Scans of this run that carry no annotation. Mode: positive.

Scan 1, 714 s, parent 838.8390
> 25 %: 173.162 / 227.062 / 431.121 | ≤ 25 %: 159.043 / 173.216 / 174.166 / 175.167 / 175.209 / 176.229 / 217.029 / 266.091 / 295.085 / 363.104 / 408.065 / 432.118 / 453.388 / 470.148 / 485.665 / 489.133 / 499.145 / 516.028 / 529.069 / 541.565 / 567.161 / 635.168 / 635.205 / 639.720 / 685.759 / 703.202 / 704.195 / 732.756 / 771.214 / 771.851 / 772.872 / 835.849 / 835.911

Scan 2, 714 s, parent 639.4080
> 25 %: 60.033 / 159.036 / 163.091 / 176.034 / 193.138 / 199.188 / 211.165 / 227.061 / 287.283 / 295.086 / 297.089 / 297.224 / 325.041 / 338.093 / 362.652 / 363.099 / 380.390 / 402.129 / 417.159 / 421.129 / 431.135 / 439.166 / 439.416 / 469.453 / 511.448 / 523.853 / 538.188 / 567.173 / 569.592 / 570.586 / 572.734 / 583.623 / 591.571 / 600.591 / 636.778 / 637.675

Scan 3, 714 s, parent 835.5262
> 25 %: 173.162 / 227.062 / 567.163 | ≤ 25 %: 50.030 / 127.980 / 159.043 / 171.179 / 174.166 / 175.187 / 175.207 / 176.211 / 176.228 / 177.176 / 177.218 / 208.942 / 212.252 / 214.197 / 241.205 / 249.191 / 266.095 / 267.249 / 277.243 / 363.110 / 379.082 / 405.491 / 423.088 / 423.391 / 431.120 / 465.536 / 489.005 / 496.602 / 504.561 / 635.197 / 685.777 / 703.205 / 833.033

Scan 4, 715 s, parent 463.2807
> 25 %: 122.156 / 159.044 / 227.061 / 229.066 / 244.056 / 277.787 / 301.004 / 315.325 / 325.363 / 327.060 / 393.250 / 393.401 / 407.389 / 440.217 / 448.003 / 461.032 / 461.560 | ≤ 25 %: 394.402

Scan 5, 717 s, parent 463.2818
> 25 %: 159.000 / 214.264 / 227.004 / 236.193 / 243.138 / 259.978 / 263.229 / 295.045 / 389.403 / 393.302 / 419.419 / 429.350 / 461.434 / 461.510 / 463.284 | ≤ 25 %: 111.063 / 171.103 / 257.133 / 319.239 / 325.135 / 351.060 / 355.234 / 394.307 / 431.014 / 433.426 / 460.394 / 461.357

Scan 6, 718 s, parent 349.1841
> 25 %: 349.184 | ≤ 25 %: 129.986 / 160.135 / 179.178 / 185.039 / 213.014 / 215.984 / 256.238 / 262.827 / 266.963 / 279.144 / 281.176 / 346.133 / 347.104 / 347.164 / 347.210 / 347.245

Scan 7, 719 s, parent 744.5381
> 25 %: 226.950 / 251.091 / 744.536 | ≤ 25 %: 109.081 / 154.878 / 188.102 / 205.084 / 223.094 / 233.082 / 235.155 / 262.143 / 265.966 / 266.970 / 269.108 / 297.100 / 310.998 / 362.939 / 396.961 / 430.901 / 573.402 / 605.909 / 632.417 / 633.427 / 634.884 / 635.373 / 636.410 / 663.468 / 676.898 / 683.509 / 684.521 / 685.510 / 687.489 / 740.559 / 741.477 / 742.521 / 742.816

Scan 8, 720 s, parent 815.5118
> 25 %: 150.129 / 747.501 / 815.511 | ≤ 25 %: 82.958 / 120.082 / 151.134 / 158.964 / 173.070 / 209.038 / 226.951 / 263.098 / 265.960 / 281.203 / 343.226 / 391.244 / 404.928 / 443.900 / 447.922 / 470.852 / 498.903 / 512.939 / 515.890 / 518.933 / 535.277 / 611.027 / 632.399 / 661.449 / 662.472 / 730.776 / 743.447 / 744.539 / 750.556 / 778.560 / 779.449 / 811.566 / 811.794

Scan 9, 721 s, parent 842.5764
> 25 %: 226.951 / 346.166 / 842.573 | ≤ 25 %: 158.967 / 227.964 / 228.952 / 265.963 / 272.167 / 300.162 / 318.163 / 328.154 / 347.163 / 364.178 / 365.172 / 430.916 / 454.300 / 517.257 / 566.886 / 567.900 / 604.300 / 610.407 / 611.407 / 670.427 / 671.434 / 702.868 / 703.884 / 722.532 / 734.520 / 761.610 / 772.500 / 782.547 / 783.558 / 839.219 / 839.556 / 839.600 / 839.655

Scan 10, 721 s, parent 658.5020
> 25 %: 207.065 / 225.076 / 489.318 / 549.339 / 601.444 / 656.488 / 658.502 | ≤ 25 %: 122.098 / 133.065 / 134.068 / 135.005 / 151.075 / 161.062 / 179.070 / 180.069 / 189.054 / 197.076 / 208.070 / 226.077 / 243.085 / 265.065 / 307.077 / 355.211 / 377.192 / 378.200 / 432.234 / 433.239 / 434.252 / 435.251 / 437.214 / 467.338 / 490.323 / 544.362 / 546.373 / 550.347 / 602.447

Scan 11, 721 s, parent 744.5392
> 25 %: 205.086 / 226.948 / 233.080 / 251.090 / 252.090 / 269.103 / 312.145 / 469.923 / 632.411 / 684.522 / 744.535 | ≤ 25 %: 108.092 / 129.990 / 158.962 / 159.087 / 165.012 / 177.088 / 187.076 / 234.085 / 371.160 / 401.279 / 423.931 / 466.542 / 515.341 / 553.399 / 572.392 / 575.354 / 576.353 / 583.394 / 634.419 / 677.442 / 687.471 / 703.595 / 741.481 / 741.580 / 742.521

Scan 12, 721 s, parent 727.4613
> 25 %: 661.465 / 662.467 / 685.436 / 686.439 / 727.461 | ≤ 25 %: 150.139 / 158.963 / 161.061 / 189.133 / 225.078 / 225.117 / 226.954 / 228.964 / 252.876 / 320.158 / 359.241 / 369.142 / 373.277 / 435.254 / 487.076 / 488.272 / 521.894 / 523.614 / 549.345 / 560.138 / 601.450 / 602.466 / 656.497 / 658.505 / 661.341 / 666.510 / 685.250 / 687.443 / 703.448 / 724.801 / 725.652

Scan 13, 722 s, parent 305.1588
> 25 %: 305.156 | ≤ 25 %: 221.121 / 243.147 / 249.029 / 303.107 / 303.144 / 303.231

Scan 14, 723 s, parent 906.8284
> 25 %: 226.953 / 362.925 / 430.920 / 498.901 / 634.872 / 770.844 / 903.561 / 904.564 | ≤ 25 %: 158.963 / 177.117 / 197.981 / 200.961 / 242.248 / 257.188 / 271.145 / 284.916 / 311.297 / 367.198 / 375.161 / 404.924 / 414.781 / 420.883 / 431.909 / 492.270 / 494.565 / 503.239 / 566.895 / 598.925 / 661.463 / 662.477 / 665.846 / 757.545 / 803.969 / 838.823 / 842.570 / 844.592

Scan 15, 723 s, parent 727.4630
> 25 %: 658.505 / 661.462 / 662.468 / 685.433 / 686.440 / 727.459 | ≤ 25 %: 105.038 / 161.061 / 189.061 / 213.118 / 225.077 / 226.949 / 272.126 / 301.224 / 331.180 / 354.923 / 401.234 / 420.916 / 430.935 / 469.363 / 594.916 / 595.890 / 601.446 / 604.271 / 656.477 / 659.510 / 660.501 / 661.273 / 662.344 / 663.465 / 683.854 / 687.437 / 696.543 / 710.230 / 725.362 / 725.909

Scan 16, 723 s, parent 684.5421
> 25 %: 138.126 / 150.162 / 156.176 / 159.005 / 189.110 / 207.116 / 208.118 / 225.128 / 226.133 / 227.005 / 243.143 / 266.033 / 271.213 / 282.206 / 283.203 / 283.327 / 311.006 / 324.341 / 338.285 / 348.123 / 431.187 / 440.302 / 459.366 / 461.955 / 467.446 / 468.447 / 493.677 / 503.442 / 613.485 / 615.586 / 645.548 / 664.598 / 665.612 / 680.858 / 682.752 / 682.822

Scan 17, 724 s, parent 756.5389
> 25 %: 122.126 / 135.033 / 159.002 / 207.157 / 227.004 / 246.204 / 266.028 / 272.254 / 292.228 / 302.211 / 320.223 / 325.134 / 360.229 / 584.528 / 585.560 / 642.578 / 644.568 / 645.568 / 691.494 / 696.686 / 723.740 / 724.753 / 754.721 | ≤ 25 %: 160.008 / 163.076 / 237.215 / 256.195 / 274.192 / 283.022 / 321.240 / 326.385 / 456.950 / 499.933 / 538.718 / 684.602 / 686.624

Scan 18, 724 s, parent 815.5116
> 25 %: 150.163 / 151.160 / 159.002 / 211.143 / 227.007 / 242.980 / 244.000 / 253.032 / 263.171 / 271.049 / 311.083 / 325.403 / 407.045 / 425.247 / 431.030 / 431.331 / 434.446 / 455.433 / 494.688 / 499.021 / 516.005 / 517.051 / 522.719 / 569.013 / 589.598 / 661.623 / 675.581 / 703.025 / 728.887 / 735.652 / 748.707 / 797.865 / 812.752 / 812.929 / 813.021 / 813.634

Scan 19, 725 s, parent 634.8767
> 25 %: 159.041 / 227.063 / 363.101 / 431.124 | ≤ 25 %: 70.935 / 105.123 / 162.133 / 199.191 / 215.232 / 228.060 / 230.179 / 253.005 / 266.085 / 293.109 / 295.085 / 302.130 / 325.234 / 364.105 / 364.246 / 367.135 / 411.413 / 415.164 / 433.133 / 468.559 / 499.145 / 565.543 / 567.164 / 568.154 / 591.584 / 592.602 / 614.476 / 615.631 / 631.738 / 631.849 / 632.888 / 633.135

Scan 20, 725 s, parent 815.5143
> 25 %: 150.199 / 227.060 | ≤ 25 %: 159.041 / 210.186 / 225.184 / 253.131 / 268.128 / 289.348 / 289.948 / 319.337 / 356.337 / 377.401 / 379.074 / 450.505 / 457.069 / 494.810 / 512.393 / 554.674 / 556.649 / 574.874 / 610.087 / 612.124 / 652.211 / 663.811 / 665.812 / 669.873 / 682.447 / 683.778 / 684.841 / 703.813 / 748.888 / 756.033 / 768.735 / 783.365 / 794.901 / 813.485

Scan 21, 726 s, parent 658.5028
> 25 %: 225.184 / 546.641 / 549.603 | ≤ 25 %: 122.157 / 123.832 / 135.144 / 147.074 / 153.164 / 165.134 / 179.156 / 189.151 / 197.025 / 197.178 / 207.167 / 226.189 / 244.210 / 266.192 / 287.256 / 325.259 / 335.379 / 377.379 / 399.031 / 421.100 / 422.846 / 434.457 / 437.427 / 457.063 / 467.571 / 489.556 / 510.611 / 547.644 / 547.725 / 548.640 / 550.617 / 552.651 / 601.735

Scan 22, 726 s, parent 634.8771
> 25 %: 227.060 / 363.105 / 431.125 | ≤ 25 %: 124.955 / 146.167 / 150.163 / 152.114 / 156.164 / 159.041 / 181.173 / 199.205 / 209.180 / 225.181 / 228.066 / 229.071 / 266.078 / 283.272 / 295.076 / 297.179 / 334.118 / 339.159 / 364.103 / 385.344 / 431.432 / 497.098 / 499.141 / 520.835 / 551.575 / 553.573 / 567.628 / 568.615 / 569.592 / 587.694 / 599.182 / 632.861 / 633.251

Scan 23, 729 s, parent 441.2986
> 25 %: 173.064 / 209.223 / 235.213 / 253.264 / 288.289 / 302.320 / 322.164 / 326.333 / 330.305 / 341.111 / 371.343 / 373.371 / 400.316 / 400.435 / 407.421 / 438.455 / 438.506 / 438.673 / 438.716 / 439.453 / 439.499 / 439.724

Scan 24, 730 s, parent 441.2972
> 25 %: 122.150 / 159.041 / 210.218 / 227.060 / 239.157 / 243.207 / 243.241 / 273.225 / 295.326 / 299.318 / 305.125 / 315.253 / 315.303 / 316.258 / 355.392 / 371.371 / 372.342 / 373.341 / 399.430 / 438.445 / 438.707 / 439.460 / 439.491

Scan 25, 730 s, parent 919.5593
> 25 %: 503.488 / 504.490 | ≤ 25 %: 227.066 / 244.285 / 251.247 / 266.099 / 271.110 / 295.086 / 315.126 / 315.260 / 363.104 / 403.126 / 426.432 / 431.133 / 448.128 / 492.496 / 505.502 / 520.494 / 521.507 / 523.845 / 533.843 / 537.511 / 548.497 / 563.547 / 584.149 / 607.549 / 608.557 / 647.643 / 661.140 / 720.194 / 726.203 / 754.230 / 831.936 / 891.010 / 916.310 / 917.987

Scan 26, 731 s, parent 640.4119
> 25 %: 108.132 / 159.041 / 177.177 / 199.051 / 215.201 / 227.055 / 228.067 / 253.002 / 301.119 / 313.185 / 351.380 / 363.088 / 365.060 / 365.113 / 371.354 / 468.547 / 469.457 / 476.175 / 515.536 / 520.841 / 529.574 / 569.587 / 570.595 / 575.248 / 575.689 / 608.733 / 637.800 / 637.849 / 637.971 / 638.696 / 638.749 / 638.909

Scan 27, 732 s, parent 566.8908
> 25 %: 159.042 / 227.063 / 363.103 / 431.126 | ≤ 25 %: 109.122 / 136.181 / 227.103 / 228.058 / 231.268 / 266.090 / 274.249 / 295.080 / 297.087 / 364.106 / 365.106 / 397.351 / 423.100 / 427.320 / 429.141 / 432.136 / 452.092 / 466.550 / 487.444 / 492.799 / 499.140 / 506.800 / 510.808 / 511.811 / 523.694 / 548.620 / 563.637 / 563.858 / 564.607 / 564.650 / 564.876 / 566.895

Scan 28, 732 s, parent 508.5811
> 25 %: 363.104 / 372.357 / 402.143 / 421.424 / 428.976 / 437.454 / 438.458 / 439.373 / 441.511 / 442.523 / 454.003 / 466.714 / 471.085 / 474.548 / 492.781 / 505.525 / 505.761 / 506.806 / 508.578 | ≤ 25 %: 148.068 / 227.241 / 377.198 / 472.027 / 476.023 / 490.051 / 504.803 / 506.725

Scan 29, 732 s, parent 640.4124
> 25 %: 98.081 / 121.162 / 130.049 / 136.174 / 157.066 / 159.040 / 159.084 / 177.171 / 193.208 / 215.227 / 227.059 / 239.200 / 240.103 / 259.236 / 294.106 / 337.406 / 338.298 / 363.097 / 388.336 / 402.139 / 431.118 / 434.104 / 448.122 / 493.774 / 503.265 / 507.203 / 513.526 / 516.693 / 569.585 / 570.599 / 570.728 / 571.591 / 600.889 / 603.855 / 637.781 / 638.699

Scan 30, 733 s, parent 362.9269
> 25 %: 159.039 / 227.062 | ≤ 25 %: 119.026 / 149.104 / 160.044 / 225.187 / 227.127 / 228.073 / 229.192 / 293.307 / 293.344 / 295.158 / 297.237 / 305.309 / 306.311 / 360.396 / 361.290 / 361.315

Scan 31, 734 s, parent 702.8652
> 25 %: 159.041 / 227.062 / 363.103 / 431.121 / 499.137 / 567.160 | ≤ 25 %: 111.105 / 130.046 / 138.181 / 160.046 / 176.049 / 195.196 / 198.080 / 228.070 / 252.995 / 266.083 / 348.393 / 351.316 / 365.052 / 432.130 / 433.122 / 445.470 / 500.144 / 501.195 / 536.831 / 576.565 / 600.788 / 635.167 / 636.531 / 643.693 / 657.668 / 671.271 / 698.806 / 698.985 / 699.720 / 700.867

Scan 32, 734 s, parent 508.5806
> 25 %: 133.046 / 140.137 / 163.078 / 309.339 / 317.271 / 326.327 / 371.370 / 372.349 / 377.131 / 383.396 / 422.424 / 437.442 / 441.510 / 445.080 / 457.040 / 464.758 / 467.561 / 469.571 / 476.574 / 492.788 / 499.600 / 503.006 / 504.104 / 504.543 / 506.770 / 506.811 / 508.577

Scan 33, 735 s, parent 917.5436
> 25 %: 227.006 / 503.364 / 504.370 / 537.381 / 565.376 / 566.381 / 607.401 / 830.733 / 857.729 / 858.729 / 899.745 | ≤ 25 %: 122.124 / 218.981 / 266.029 / 363.017 / 476.384 / 494.689 / 505.376 / 520.380 / 524.961 / 538.381 / 569.005 / 590.392 / 591.394 / 608.400 / 786.740 / 813.720 / 814.728 / 841.730 / 842.704 / 860.735 / 873.756 / 874.764 / 875.772 / 900.755 / 901.760

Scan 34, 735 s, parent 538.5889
> 25 %: 536.708 | ≤ 25 %: 125.136 / 159.000 / 227.004 / 266.029 / 337.008 / 405.024 / 492.666 / 495.387 / 507.418 / 520.704 / 536.444 / 536.505 / 538.597

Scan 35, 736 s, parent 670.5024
> 25 %: 227.005 / 446.356 / 558.511 / 559.505 | ≤ 25 %: 121.112 / 122.129 / 136.143 / 145.997 / 159.004 / 171.082 / 195.149 / 231.042 / 279.161 / 283.331 / 284.334 / 307.063 / 311.369 / 319.033 / 333.276 / 334.207 / 363.010 / 402.038 / 431.018 / 447.361 / 449.366 / 450.954 / 470.033 / 499.018 / 499.955 / 516.449 / 561.540 / 584.394 / 666.886 / 667.080 / 667.560 / 668.565

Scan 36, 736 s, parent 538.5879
> 25 %: 536.706 | ≤ 25 %: 128.138 / 130.020 / 135.037 / 137.148 / 159.002 / 224.267 / 227.009 / 257.158 / 266.028 / 281.117 / 284.357 / 286.357 / 363.873 / 367.275 / 402.033 / 405.015 / 457.329 / 467.904 / 470.042 / 470.478 / 492.665 / 494.673 / 500.436 / 505.427 / 507.925 / 508.434 / 511.450 / 520.708 / 529.477 / 534.669 / 535.399 / 535.458 / 535.695 / 536.460 / 536.617

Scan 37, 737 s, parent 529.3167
> 25 %: 159.003 / 227.006 / 431.019 / 526.417 / 527.413 | ≤ 25 %: 175.152 / 198.024 / 257.021 / 261.196 / 325.152 / 361.095 / 364.253 / 375.337 / 393.029 / 394.312 / 462.173 / 471.367 / 497.005 / 497.453 / 523.995 / 525.718 / 526.679 / 526.951 / 527.466 / 527.520

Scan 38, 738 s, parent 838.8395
> 25 %: 159.003 / 227.008 / 363.013 / 431.016 / 567.033 / 703.030 | ≤ 25 %: 162.094 / 181.100 / 216.977 / 217.147 / 228.024 / 229.005 / 266.027 / 301.221 / 325.146 / 346.247 / 363.054 / 364.008 / 393.981 / 418.258 / 432.019 / 441.286 / 470.036 / 499.021 / 568.021 / 575.558 / 635.034 / 636.041 / 670.602 / 679.639 / 704.041 / 770.716 / 772.674 / 783.808 / 834.900 / 836.885

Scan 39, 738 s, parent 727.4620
> 25 %: 173.118 / 685.602 / 686.605 / 687.607 | ≤ 25 %: 159.003 / 201.004 / 216.974 / 227.002 / 248.964 / 320.945 / 353.182 / 357.241 / 371.311 / 373.354 / 390.052 / 453.482 / 487.247 / 524.201 / 558.151 / 575.559 / 576.565 / 577.574 / 577.606 / 592.973 / 601.603 / 632.568 / 657.538 / 660.504 / 662.633 / 677.974 / 686.688 / 706.631 / 707.319 / 723.739 / 724.822 / 725.298

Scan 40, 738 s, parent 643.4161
> 25 %: 575.566 / 576.566 | ≤ 25 %: 122.127 / 123.130 / 137.139 / 184.929 / 198.018 / 199.005 / 227.020 / 239.188 / 244.002 / 258.168 / 266.031 / 271.051 / 283.335 / 348.265 / 351.258 / 364.162 / 430.473 / 437.295 / 447.045 / 463.416 / 489.438 / 497.498 / 513.041 / 554.454 / 567.454 / 575.161 / 575.428 / 575.696 / 577.570 / 603.601 / 639.563 / 639.707 / 640.569 / 641.566

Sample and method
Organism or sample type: Cyanobacteria
Acquired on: maXis
Preparation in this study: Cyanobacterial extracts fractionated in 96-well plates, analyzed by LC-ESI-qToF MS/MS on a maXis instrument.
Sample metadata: method: LC-ESI-qToF MS/MS, maXis
Data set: Cyanobacteria
